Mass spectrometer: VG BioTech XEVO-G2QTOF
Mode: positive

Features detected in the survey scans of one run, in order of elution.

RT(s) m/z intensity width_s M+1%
662 639.274 4.2e2 1 -
662 546.400 3.3e2 2 -
662 199.181 3.4e2 3 -
662 181.123 4.4e2 2 -
662 571.476 4.1e2 1 -
662 263.238 3.6e2 1 -
662 660.514 2.8e2 3 -
663 591.384 3.7e2 2 -
663 273.169 2.7e2 2 -
663 353.322 4.2e2 2 -
663 635.407 4.2e2 1 -
663 353.329 3.5e2 1 -
663 487.360 3.3e2 3 -
663 334.305 3.0e2 2 -
663 615.401 4.3e2 1 -
663 280.255 4.0e2 0 -
663 136.021 3.9e2 5 -
663 355.283 3.4e2 3 -
663 112.089 3.1e2 1 -
663 575.406 3.6e2 2 -
663 399.306 2.9e2 2 -
663 531.390 4.5e2 1 -
663 439.383 4.1e2 1 -
663 279.164 4.0e2 1 -
663 452.389 5.0e2 2 28
663 599.407 3.9e2 1 -
663 271.185 2.9e2 1 -
663 615.414 5.3e2 1 -
663 528.438 3.4e2 2 -
663 509.418 2.6e2 1 -
664 790.590 4.8e2 3 -
664 103.075 2.7e2 1 -
664 635.415 4.1e2 2 -
664 615.506 3.2e2 1 -
664 746.554 5.7e2 1 -
664 399.314 4.4e2 1 -
664 599.402 3.0e2 1 -
664 703.535 6.0e2 1 -
664 466.409 4.5e2 0 -
664 503.346 3.3e2 1 -
664 102.092 3.3e2 4 -
664 271.192 2.9e2 1 -
664 422.359 4.8e2 1 -
664 655.276 4.5e2 2 -
664 111.023 3.1e2 1 -
665 653.257 2.8e2 1 42
665 723.462 2.7e2 3 -
665 459.309 3.6e2 4 -
665 151.096 2.9e2 2 -
665 354.280 5.4e2 1 -
665 422.348 2.8e2 1 -
665 659.525 6.0e2 1 -
665 639.275 3.6e2 1 -
665 466.413 3.4e2 1 -
665 102.091 2.8e2 1 -
665 459.302 2.7e2 1 -
665 487.362 6.1e2 4 -
665 334.304 3.2e2 1 -
665 321.204 2.9e2 1 -
665 175.131 2.7e2 1 -
665 111.020 2.6e2 2 -
665 703.531 5.0e2 2 -
665 142.099 3.2e2 2 -
665 723.474 3.2e2 2 -
666 710.200 5.3e2 1 -
666 503.334 4.7e2 1 -
666 694.177 3.4e2 1 -
666 102.128 3.1e2 2 -
666 510.433 2.8e2 3 -
666 780.245 3.0e2 2 43
666 395.355 2.9e2 2 -
666 663.465 2.7e2 1 -
666 710.214 5.2e2 2 55
666 571.448 4.6e2 1 -
666 207.158 3.4e2 4 -
666 679.445 3.0e2 1 -
666 415.293 2.9e2 1 -
666 422.368 3.8e2 1 -
666 352.318 3.3e2 1 -
666 179.069 2.6e2 1 -
666 334.304 4.0e2 1 -
666 273.166 3.3e2 1 -
666 179.064 3.0e2 1 -
666 229.142 2.8e2 1 -
666 279.161 3.1e2 2 -
666 502.374 2.8e2 1 -
666 444.335 2.7e2 1 -
666 659.497 5.2e2 1 -
666 151.097 2.8e2 1 -
666 280.096 2.7e2 2 -
666 571.465 6.2e2 1 -
666 635.413 4.7e2 1 39
666 527.448 4.3e2 1 -
666 639.272 3.3e2 1 -
667 707.487 2.8e2 0 -
667 703.539 5.2e2 2 -
667 103.076 2.8e2 1 -
667 465.392 2.7e2 1 -
667 158.096 3.1e2 3 -
667 415.286 2.9e2 1 -
